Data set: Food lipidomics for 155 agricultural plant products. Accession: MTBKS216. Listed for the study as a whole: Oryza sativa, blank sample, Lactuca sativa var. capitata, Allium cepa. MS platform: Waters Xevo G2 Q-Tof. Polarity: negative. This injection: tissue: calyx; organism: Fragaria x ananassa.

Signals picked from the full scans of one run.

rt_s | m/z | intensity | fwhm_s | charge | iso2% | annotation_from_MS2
239 | 712.491 | 1.9e4 | 5 | 1 | 10 | PE 34:3, C39H72NO8P [M-H]-
239 | 821.539 | 1.8e4 | 9 | 1 | 15 |
239 | 383.353 | 1.6e4 | 8 | 1 | - | C24H47O3-
239 | 740.518 | 1.9e3 | 13 | 1 | - |
239 | 1468.025 | 7.5e2 | 7 | - | - |
241 | 826.556 | 1.3e4 | 10 | 1 | 13 |
241 | 838.541 | 9.8e2 | 10 | - | - |
243 | 738.506 | 1.7e4 | 7 | - | - | PE 36:4, C41H74NO8P [M-H]-
243 | 747.517 | 1.5e4 | 7 | 1 | - | PG 34:1, C40H77O10P [M-H]-
243 | 973.601 | 1.9e3 | 11 | - | - |
244 | 915.596 | 8.4e2 | 4 | 1 | - |
245 | 961.608 | 6.1e3 | 6 | 1 | 21 |
245 | 598.507 | 1.3e3 | 5 | - | - |
247 | 475.378 | 2.2e3 | 4 | - | - |
247 | 828.575 | 2.0e3 | 4 | - | - |
247 | 847.556 | 1.6e3 | 7 | 1 | - |
247 | 459.345 | 1.0e3 | 5 | - | - |
247 | 630.466 | 2.0e3 | 6 | 1 | - |
247 | 100.934 | 1.0e3 | 4 | - | - |
247 | 735.519 | 9.7e2 | 3 | - | - |
247 | 822.521 | 9.1e2 | 2 | - | - |
247 | 694.448 | 8.3e2 | 7 | - | - |
248 | 786.537 | 1.5e3 | 6 | - | - |
248 | 821.549 | 9.4e2 | 4 | - | - |
248 | 736.509 | 1.0e3 | 4 | - | - |
248 | 629.463 | 5.7e3 | 6 | - | - |
248 | 691.431 | 1.1e3 | 9 | - | - |
248 | 764.521 | 8.2e2 | 4 | - | - |
249 | 773.532 | 1.6e3 | 3 | - | - |
250 | 797.540 | 1.1e4 | 4 | 1 | - |
250 | 787.519 | 2.0e3 | 4 | 1 | 38 |
250 | 726.510 | 1.8e3 | 6 | 1 | - |
250 | 835.557 | 9.8e2 | 5 | 1 | - |
250 | 793.541 | 8.4e2 | 4 | - | - |
250 | 814.548 | 4.2e3 | 6 | 1 | - |
250 | 726.502 | 1.9e3 | 4 | - | - |
251 | 802.560 | 1.4e4 | 9 | 1 | 16 |
251 | 339.328 | 2.0e3 | 4 | - | - |
252 | 714.509 | 1.3e4 | 5 | 1 | 12 | PE 34:2, C39H74NO8P [M-H]-
252 | 397.367 | 4.6e3 | 5 | 1 | - |
